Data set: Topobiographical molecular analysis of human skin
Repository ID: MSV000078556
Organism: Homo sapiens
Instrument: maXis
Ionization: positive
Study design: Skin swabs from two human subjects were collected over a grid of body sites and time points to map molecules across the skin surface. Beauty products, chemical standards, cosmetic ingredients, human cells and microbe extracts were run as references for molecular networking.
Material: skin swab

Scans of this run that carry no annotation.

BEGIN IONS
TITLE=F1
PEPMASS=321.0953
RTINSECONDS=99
127.1233 51
134.9884 54
139.0352 62
160.9872 76
177.0875 100
178.0745 59
203.2115 51
245.1095 65
277.0983 54
278.0903 54
279.0563 49
283.1310 51
285.0880 59
289.0899 51
297.0559 100
299.0724 62
301.0561 57
319.0767 62
319.1761 51
319.2167 41
END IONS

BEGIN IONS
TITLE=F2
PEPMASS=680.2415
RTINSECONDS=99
337.1023 49
337.1453 5
338.1026 17
365.1332 100
366.1351 39
367.1373 7
637.3395 5
END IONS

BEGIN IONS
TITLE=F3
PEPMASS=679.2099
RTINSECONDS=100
337.1017 44
338.1044 15
365.1330 100
366.1349 19
367.1393 6
END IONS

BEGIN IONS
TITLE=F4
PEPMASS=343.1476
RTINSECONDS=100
105.0321 51
106.0346 10
163.0731 100
164.0768 8
END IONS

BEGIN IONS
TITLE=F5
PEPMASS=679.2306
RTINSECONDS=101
337.1019 62
338.1049 10
339.1079 4
365.1342 100
366.1355 31
367.1365 6
END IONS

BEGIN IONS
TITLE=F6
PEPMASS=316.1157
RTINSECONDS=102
80.9349 4
105.0314 39
106.0369 9
149.0577 100
150.0601 13
177.0882 35
178.0890 7
END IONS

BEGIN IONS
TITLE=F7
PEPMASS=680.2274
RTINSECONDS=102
337.1019 58
338.1053 18
365.1327 100
366.1353 22
367.1393 8
END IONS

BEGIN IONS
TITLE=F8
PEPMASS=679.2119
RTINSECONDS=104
337.1024 61
338.1080 9
339.1061 6
365.1331 100
366.1372 19
367.1445 8
END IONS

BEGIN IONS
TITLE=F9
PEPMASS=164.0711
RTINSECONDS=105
105.0313 100
106.0336 21
125.9849 10
128.0733 11
139.9839 14
141.9786 15
145.9552 11
147.0308 11
147.0959 11
162.0788 11
164.0727 18
END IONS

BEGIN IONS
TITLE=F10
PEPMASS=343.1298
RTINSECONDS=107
105.0321 51
156.0769 6
163.0738 100
164.0756 13
341.1902 5
END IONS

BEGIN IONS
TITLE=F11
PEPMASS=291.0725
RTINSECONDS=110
105.0314 19
121.0249 6
123.0421 40
124.0465 10
125.0205 5
127.0337 5
129.0524 11
132.0845 5
139.0367 100
140.0396 8
147.0422 9
151.0342 8
165.0516 29
201.1116 25
207.0613 15
221.0508 6
230.1733 6
231.0612 6
246.1254 5
249.0724 10
251.1286 6
273.0750 8
END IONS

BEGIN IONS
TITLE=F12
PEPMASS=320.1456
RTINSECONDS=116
99.0916 62
105.0322 76
110.0730 56
152.0683 62
167.0906 62
169.0462 56
173.0799 59
177.0905 62
183.1026 79
184.1129 65
226.9632 65
263.0791 68
265.1082 56
279.2138 62
281.1007 59
297.0645 71
300.1909 59
302.0470 74
302.1058 68
305.1995 62
315.9134 100
318.2037 59
END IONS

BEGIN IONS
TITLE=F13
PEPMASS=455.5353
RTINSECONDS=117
111.0410 55
129.0635 100
143.0491 62
147.0718 98
213.0809 55
252.1694 62
269.1277 57
279.1575 57
292.8409 64
295.0838 67
301.1287 57
315.1929 62
319.1115 57
331.2079 60
391.1773 64
418.2187 64
426.2203 81
435.7352 57
446.2268 67
451.1161 60
453.2395 88
453.5559 64
END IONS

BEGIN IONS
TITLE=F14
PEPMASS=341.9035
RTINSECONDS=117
105.0319 32
147.0705 4
163.0728 100
164.0756 5
337.4158 5
END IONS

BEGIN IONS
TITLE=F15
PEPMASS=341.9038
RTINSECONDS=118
105.0316 44
163.0739 100
164.0760 15
165.0801 4
175.0682 5
END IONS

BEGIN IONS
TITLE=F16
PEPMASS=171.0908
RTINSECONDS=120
107.9599 8
109.0637 23
111.0019 8
123.0423 11
123.0808 11
125.0565 14
126.0296 24
130.0063 9
132.0013 11
136.9566 8
138.0430 8
139.0352 10
141.0525 100
142.0572 29
146.0296 13
152.0438 9
153.0874 18
154.0206 11
166.9852 10
168.9745 11
169.0474 79
169.0882 9
END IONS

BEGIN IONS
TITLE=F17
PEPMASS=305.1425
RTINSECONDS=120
106.0370 14
111.0807 15
122.0345 25
133.0115 17
134.0338 15
137.0560 100
138.0603 23
139.0610 16
141.0717 28
151.0696 14
167.0700 23
212.0923 14
213.0908 15
221.1424 15
238.9914 14
243.1060 15
251.0718 15
281.0340 14
285.1082 15
285.2743 39
286.2843 15
303.0914 19
END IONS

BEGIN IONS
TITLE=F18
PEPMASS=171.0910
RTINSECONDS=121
105.0342 12
107.0837 11
109.0257 30
109.0651 21
109.9563 11
111.0423 16
112.0446 10
121.0468 10
123.0808 16
125.0606 19
126.0299 18
127.0666 11
127.1054 10
132.0571 10
135.0762 11
139.0346 11
141.0521 100
141.1366 14
142.0580 10
147.0284 10
150.0305 10
169.0461 83
END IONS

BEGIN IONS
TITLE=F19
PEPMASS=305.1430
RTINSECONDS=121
109.0575 21
120.9681 22
129.0991 43
137.0581 100
138.0621 35
180.1447 47
182.0630 26
188.0399 24
198.0694 22
210.0992 24
215.0268 22
235.0766 25
246.0266 22
253.0826 24
256.0517 23
263.2050 26
267.1873 26
272.1071 26
275.0371 28
284.0518 23
286.1465 24
303.1624 25
END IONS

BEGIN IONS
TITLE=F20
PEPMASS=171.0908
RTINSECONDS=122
96.0341 16
101.1325 17
109.0293 16
109.0666 26
110.0314 28
111.0053 35
111.0409 18
112.0089 15
121.0468 18
126.0290 28
128.0531 16
129.0359 14
136.0623 15
137.0823 17
141.0537 100
142.0594 15
143.0015 14
150.0146 12
151.0013 14
152.0462 17
152.0757 14
169.0463 96
END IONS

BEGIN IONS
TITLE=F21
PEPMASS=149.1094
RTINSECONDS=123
105.0325 100
106.0357 18
110.0126 7
118.0989 7
131.0992 7
131.9983 16
139.0446 7
147.0405 9
147.0646 7
147.1008 9
END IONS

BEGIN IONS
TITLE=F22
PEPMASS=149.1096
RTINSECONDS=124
105.0318 100
106.0320 46
109.0679 25
113.0592 22
117.0878 19
121.0512 20
123.0433 40
130.0055 15
131.1024 34
133.0666 29
139.9746 21
147.1201 22
END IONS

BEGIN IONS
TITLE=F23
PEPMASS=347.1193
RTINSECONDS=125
106.0369 7
110.0327 7
125.0569 30
127.0382 15
133.1035 7
139.0387 14
147.0477 7
153.0162 7
153.0530 31
155.0305 11
163.0728 7
164.0783 10
165.0517 8
170.0643 7
174.0596 7
178.0959 9
185.0787 100
186.0838 19
193.0446 18
195.0257 8
275.0965 8
329.0946 7
END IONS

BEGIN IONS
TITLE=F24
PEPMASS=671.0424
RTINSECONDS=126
174.0543 30
193.0787 100
259.0605 26
269.0853 26
313.1560 30
323.0989 31
343.1672 32
360.1772 42
390.1713 27
502.2355 27
564.2480 26
609.6661 28
640.2707 27
644.3294 27
644.8040 33
653.6817 31
659.7037 31
661.6661 31
665.5918 31
666.3281 48
666.5710 30
667.0519 29
END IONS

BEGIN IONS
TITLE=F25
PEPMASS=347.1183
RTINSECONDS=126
95.0096 9
106.0412 6
110.0377 6
111.0394 12
125.0591 15
127.0336 9
137.0614 7
139.0383 13
141.1035 7
153.0544 16
154.0592 12
163.0690 12
164.0789 10
165.0537 11
170.0557 9
183.0617 10
185.0781 100
186.0814 22
193.0458 9
223.0505 7
223.1010 7
251.0900 15
END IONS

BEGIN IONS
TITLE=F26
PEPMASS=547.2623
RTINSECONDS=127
110.0706 61
186.1189 39
192.0918 23
198.0319 24
260.1567 42
279.1259 34
318.1682 28
334.1632 29
337.0981 100
352.1491 24
365.1296 32
371.0997 26
373.0524 24
388.2493 29
419.2085 23
457.7360 27
471.2328 23
474.2371 23
527.0015 24
538.9919 34
545.2344 26
545.6987 27
END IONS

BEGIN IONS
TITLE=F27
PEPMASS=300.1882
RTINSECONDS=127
105.0318 19
121.1044 8
122.0352 12
123.0421 8
133.0880 13
134.0867 8
137.0579 100
151.0746 8
161.0603 7
165.0690 7
167.0700 11
177.0885 63
178.0955 15
183.0408 7
187.1630 7
197.1191 10
226.0630 8
241.0853 12
257.2430 19
258.2442 14
273.1076 11
283.1723 40
END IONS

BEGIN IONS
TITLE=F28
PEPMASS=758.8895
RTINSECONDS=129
105.0648 43
181.0558 43
216.0968 47
216.1331 43
295.1248 45
299.1269 67
337.1062 43
365.1290 100
440.2305 47
490.2731 48
504.1487 48
515.5737 47
557.3224 60
573.8376 48
585.3344 52
616.3409 53
621.3291 47
635.6157 50
643.3481 45
648.8312 53
671.0786 52
736.4947 43
END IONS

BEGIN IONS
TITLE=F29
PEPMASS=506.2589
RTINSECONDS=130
147.0747 43
209.0752 100
216.0962 66
236.9978 37
240.1331 36
260.1624 49
269.1374 39
284.1858 34
330.6833 53
337.1017 46
353.2394 40
393.7130 84
394.2306 37
408.1238 41
420.2458 39
422.1309 36
429.7422 57
495.2734 37
497.6655 41
500.6013 67
501.2779 39
501.6074 36
END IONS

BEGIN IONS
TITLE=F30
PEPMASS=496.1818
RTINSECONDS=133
115.0364 15
125.0586 16
133.0464 21
153.0519 32
154.0621 20
177.0916 12
178.9990 11
182.0553 12
185.0772 100
186.0837 16
197.0781 20
209.0781 14
227.0878 65
233.0729 16
252.0903 14
281.1017 33
299.1127 18
312.1188 14
317.1194 43
318.1221 19
347.1286 14
434.0598 11
END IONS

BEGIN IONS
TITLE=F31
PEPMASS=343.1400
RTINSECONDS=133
105.0317 44
106.0360 6
110.0698 4
156.0726 6
156.0994 4
163.0732 100
164.0759 17
201.1187 8
299.1632 5
340.1915 5
END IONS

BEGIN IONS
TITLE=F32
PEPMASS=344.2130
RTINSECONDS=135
105.0324 63
107.0475 5
133.0849 25
141.0964 4
153.0518 13
159.0632 4
163.0732 100
164.0757 12
177.1097 6
178.1117 4
185.0783 27
187.1035 5
197.0828 4
200.1368 6
265.1232 4
265.1632 6
268.0663 7
283.1677 6
291.1014 4
327.1980 40
328.2016 9
END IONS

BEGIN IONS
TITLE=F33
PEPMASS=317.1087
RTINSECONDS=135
105.0316 57
106.0362 11
149.0580 100
150.0604 15
152.0461 12
167.0303 10
167.0667 17
177.0890 37
178.0924 13
194.0538 23
196.0616 12
197.0793 17
203.0302 10
209.0806 28
210.0796 9
223.0943 9
227.0884 22
251.0891 14
263.0892 29
264.0959 15
281.0964 20
282.0982 9
END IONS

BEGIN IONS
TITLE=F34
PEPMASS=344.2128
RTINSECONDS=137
105.0316 20
133.0842 20
163.0732 100
164.0770 12
177.1097 8
283.1730 4
327.1984 40
328.2018 5
END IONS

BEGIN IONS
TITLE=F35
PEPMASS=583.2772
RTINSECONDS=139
129.0987 26
130.0502 42
147.0748 45
163.0731 33
187.1427 48
197.1257 32
215.1337 30
223.1056 29
240.0868 27
241.1407 64
258.0963 26
267.1199 29
310.2114 28
313.1515 27
325.1621 34
337.0992 44
338.1006 61
365.1335 100
366.1432 52
529.5210 46
568.2595 33
581.6936 31
END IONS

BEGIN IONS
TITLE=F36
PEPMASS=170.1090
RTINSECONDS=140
107.0857 4
123.0807 4
125.0916 4
127.0538 4
130.0088 5
134.0406 4
134.0958 4
139.0352 5
147.0669 4
151.0525 4
152.1050 100
153.1084 11
END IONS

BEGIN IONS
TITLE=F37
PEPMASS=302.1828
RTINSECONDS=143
100.0796 57
105.0668 55
106.0329 52
131.1049 52
159.0882 65
160.0954 55
162.1040 57
164.0794 50
165.0715 63
178.0958 97
187.0270 55
200.0271 60
214.0512 63
231.1093 55
238.1469 82
243.1237 100
245.1469 63
249.0220 55
259.2493 63
261.1060 55
279.1307 65
300.1521 85
END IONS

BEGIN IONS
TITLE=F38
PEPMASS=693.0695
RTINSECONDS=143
129.0984 37
167.0905 33
240.1367 48
279.1007 32
301.1284 47
351.1795 36
365.1346 100
379.1493 51
381.1114 34
383.1692 30
572.6946 34
576.2972 51
588.2958 33
591.3087 34
595.2506 30
666.3943 36
684.8583 39
689.3558 30
689.5875 48
690.0837 35
690.5464 32
691.0516 30
END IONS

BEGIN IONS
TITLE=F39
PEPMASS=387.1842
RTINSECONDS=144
105.0697 7
113.0601 12
122.0682 7
123.0767 29
133.0827 19
135.1162 12
147.0822 8
149.0924 10
161.1298 14
163.1155 7
177.1081 17
189.1267 14
199.0525 7
201.1167 7
207.1349 100
208.1396 27
209.1578 7
221.1369 15
247.0743 7
327.1928 12
371.2248 89
372.2276 10
END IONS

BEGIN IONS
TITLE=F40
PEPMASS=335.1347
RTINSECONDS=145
105.0321 21
143.0955 19
149.0589 100
150.0605 69
151.0621 28
161.0905 17
165.0543 17
167.0842 18
183.1106 17
194.0937 19
223.1068 19
258.1331 18
264.0634 18
264.1604 17
265.1792 18
288.1373 17
313.0994 19
313.2015 21
317.1347 98
317.8738 17
318.1365 35
333.1531 19
END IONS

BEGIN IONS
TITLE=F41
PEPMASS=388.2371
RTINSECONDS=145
121.0227 6
131.0695 5
133.0851 30
135.1131 8
149.0215 10
152.0584 6
163.1130 6
165.1302 7
177.1141 18
179.1319 6
207.1372 11
208.1397 6
221.1374 14
251.0476 6
265.1588 11
283.1701 7
303.1293 6
327.0884 7
327.2004 8
371.2250 100
372.2295 27
386.2108 6
END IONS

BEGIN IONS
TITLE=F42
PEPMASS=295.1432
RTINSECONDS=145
97.0988 5
99.0254 5
103.0210 13
117.0373 6
129.0990 6
145.0650 25
147.0437 33
163.1105 5
189.0918 100
190.0955 20
191.0854 12
210.9963 5
215.0558 6
222.0656 6
227.0170 7
229.9953 7
235.0947 10
237.0466 5
257.2473 7
261.1509 6
277.1448 18
278.1472 9
END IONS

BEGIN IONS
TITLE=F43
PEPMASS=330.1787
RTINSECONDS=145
99.0241 7
103.0190 7
105.0309 24
121.1036 4
131.0536 4
139.1360 5
145.0664 18
147.0477 17
148.0450 4
149.0572 100
150.0630 8
156.1032 4
189.0918 71
190.0930 10
191.0890 8
219.9966 4
235.0946 7
274.0684 4
277.1440 81
278.1425 7
279.1453 5
295.1542 29
END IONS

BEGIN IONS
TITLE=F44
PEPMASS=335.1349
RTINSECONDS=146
149.0571 100
150.0605 55
153.1293 26
193.0820 25
317.1354 99
333.1491 43
END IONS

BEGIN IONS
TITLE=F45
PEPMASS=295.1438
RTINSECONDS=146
90.0704 6
99.0254 9
101.0006 5
101.0416 8
101.0585 6
103.0198 11
118.0340 6
119.0134 5
121.0315 7
121.0971 5
137.1288 5
145.0661 38
146.0692 14
147.0453 24
148.0479 6
189.0921 100
190.0938 24
194.0772 6
199.0358 6
223.0980 5
257.2454 12
277.1443 24
END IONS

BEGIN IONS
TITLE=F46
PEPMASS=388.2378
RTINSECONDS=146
133.0838 16
173.0484 6
177.1083 32
180.0726 6
191.1084 7
193.0758 11
195.1223 6
197.0577 8
218.0870 7
221.1346 7
265.1470 6
265.1764 6
271.0848 6
283.1757 12
309.1945 7
327.1996 7
332.2288 8
371.2227 100
372.2269 7
373.2256 15
386.0674 6
386.2891 7
END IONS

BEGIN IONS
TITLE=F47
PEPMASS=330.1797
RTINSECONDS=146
105.0321 22
145.0665 5
147.0437 16
149.0579 100
150.0588 10
151.0721 5
176.0570 6
189.0919 71
190.0899 15
191.0699 5
191.0904 17
199.1368 6
221.1897 6
261.1350 5
277.1438 75
278.1485 16
279.0577 5
289.0731 6
295.1570 30
296.1588 6
311.1173 6
328.0817 5
END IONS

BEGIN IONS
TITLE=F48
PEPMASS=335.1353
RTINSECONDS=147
105.0325 18
106.0355 16
107.0405 13
133.0917 12
149.0578 60
150.0602 100
168.0711 11
183.0246 11
183.0972 12
184.0481 12
189.1265 11
193.1366 22
245.1469 11
277.2109 11
292.1913 12
298.1139 14
309.1474 11
313.1999 26
317.1359 25
318.0406 12
319.2792 11
333.1703 16
END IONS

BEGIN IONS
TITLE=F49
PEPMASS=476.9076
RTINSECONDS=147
107.0689 19
116.0488 17
129.0998 35
134.0424 28
137.1079 19
143.1142 59
171.1101 100
215.0238 17
245.0722 39
254.0925 19
257.1089 18
263.0846 32
265.1029 26
285.1534 27
317.0875 17
321.2039 18
373.2444 17
386.7425 19
452.4513 19
453.9284 23
462.2259 17
470.9200 23
END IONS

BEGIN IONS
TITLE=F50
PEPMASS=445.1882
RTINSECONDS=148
247.1317 21
265.1415 100
266.1457 13
END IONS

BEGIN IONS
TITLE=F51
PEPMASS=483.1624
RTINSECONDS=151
94.0648 56
147.0742 59
174.0883 63
183.1026 56
185.1340 59
194.1353 56
199.0806 59
200.1931 63
201.0040 61
239.0687 59
268.1532 66
271.1077 61
285.1148 59
285.2775 61
313.2086 56
315.1229 90
329.0980 63
414.1504 100
468.9137 66
471.7637 66
477.0424 61
481.4470 63
END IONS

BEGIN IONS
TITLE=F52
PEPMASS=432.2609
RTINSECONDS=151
133.0481 8
133.0841 51
173.9388 7
177.1100 34
217.9813 7
221.0802 7
222.1368 7
239.0836 6
255.1108 8
265.1612 10
284.1656 7
288.1003 7
308.1938 7
309.1858 14
327.1029 6
327.1983 12
329.1701 7
332.1201 7
371.2236 14
415.1139 10
415.2510 100
416.2538 33
END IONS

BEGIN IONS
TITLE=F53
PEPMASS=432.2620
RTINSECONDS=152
133.0837 32
175.0901 4
177.1096 24
221.1350 11
265.1634 10
283.1705 4
327.2001 4
371.2261 5
415.2512 100
416.2567 18
417.2556 4
430.2072 5
END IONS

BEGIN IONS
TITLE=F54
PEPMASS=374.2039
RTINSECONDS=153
99.0237 5
101.0401 6
103.0184 6
145.0659 55
146.0667 6
147.0463 22
189.0927 30
190.0919 5
191.0705 11
233.1180 47
234.1203 7
235.0989 6
235.1308 4
277.1420 13
321.1711 100
322.1738 24
323.1660 5
341.1848 4
END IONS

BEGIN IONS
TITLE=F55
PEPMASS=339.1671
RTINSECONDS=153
99.0250 10
101.0018 6
103.0191 7
105.0115 6
105.0296 10
145.0654 59
146.0673 6
147.0445 30
147.0728 5
148.0462 5
163.0750 9
189.0905 32
191.0716 7
233.1163 8
234.1183 11
272.0807 4
277.1479 4
278.1517 4
321.1690 11
337.1033 100
END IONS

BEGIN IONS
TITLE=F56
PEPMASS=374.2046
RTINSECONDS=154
99.0231 10
101.0394 11
103.0178 15
123.0410 5
145.0664 70
146.0698 6
147.0454 42
149.0552 4
189.0915 57
190.0924 8
191.0709 15
195.1200 4
233.1189 44
234.1189 8
277.1440 8
279.1343 5
321.1705 100
322.1736 32
323.1755 6
END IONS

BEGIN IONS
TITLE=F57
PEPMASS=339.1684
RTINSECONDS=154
101.0405 7
119.0145 4
145.0657 15
147.0447 18
163.0737 4
189.0923 8
191.0698 9
233.1187 6
321.1703 6
337.1019 100
END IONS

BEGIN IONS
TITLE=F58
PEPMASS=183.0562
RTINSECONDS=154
77.0688 6
93.0667 7
95.0467 20
97.0256 12
103.0569 7
109.0243 6
121.0945 7
123.0425 100
124.0445 10
133.0229 6
139.9627 6
140.0449 28
141.0511 10
147.0669 6
148.0571 7
151.1112 7
155.0688 68
156.0735 7
158.1117 7
167.0134 7
170.0544 7
181.0466 16
END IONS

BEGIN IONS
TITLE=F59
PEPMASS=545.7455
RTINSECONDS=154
120.0795 73
176.0876 20
194.0993 21
212.0604 30
243.1494 20
267.1279 69
314.2087 22
335.1414 21
337.1020 74
365.1342 46
449.1459 21
453.2974 22
455.1948 27
477.2837 24
477.7221 22
483.1928 42
486.2376 100
486.7352 55
500.2187 86
517.2469 25
536.7639 46
537.2563 42
END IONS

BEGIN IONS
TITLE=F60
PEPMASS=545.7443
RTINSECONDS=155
120.0785 39
181.0467 17
193.0427 18
267.1312 31
327.0922 17
337.1005 100
338.1038 32
343.0994 30
365.1324 34
412.7029 20
424.1348 19
455.2002 18
472.2339 18
483.1926 15
486.2345 50
486.7368 20
493.1783 17
500.2170 20
536.7599 48
537.2574 25
537.7625 18
544.1790 17
END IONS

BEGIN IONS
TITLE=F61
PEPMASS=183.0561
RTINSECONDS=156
95.0468 34
98.9689 9
110.0355 32
123.0420 100
123.0805 10
124.0433 15
124.9881 9
125.0575 19
125.0961 14
137.9636 9
140.0435 34
151.0184 9
152.0732 10
153.0526 79
154.0588 20
155.0364 11
155.0668 76
156.0373 9
156.0715 27
165.0910 12
170.0550 46
171.0627 12
END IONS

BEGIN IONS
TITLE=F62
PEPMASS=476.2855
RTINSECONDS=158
132.1096 5
133.0836 28
177.1095 18
221.1366 10
233.0751 5
265.1638 7
309.1902 8
317.0982 6
353.2126 5
371.2241 7
415.2585 9
459.2774 100
460.2814 27
END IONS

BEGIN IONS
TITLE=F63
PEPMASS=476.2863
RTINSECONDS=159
98.9774 8
133.0833 36
134.0960 9
163.0751 7
175.0972 9
177.1099 32
178.1108 8
221.1384 11
267.1568 11
300.1049 8
305.0920 7
309.1882 8
319.0911 8
330.1486 7
337.1009 11
347.1047 10
381.1292 7
421.3023 8
433.1991 8
459.2773 100
460.2777 37
461.2811 15
END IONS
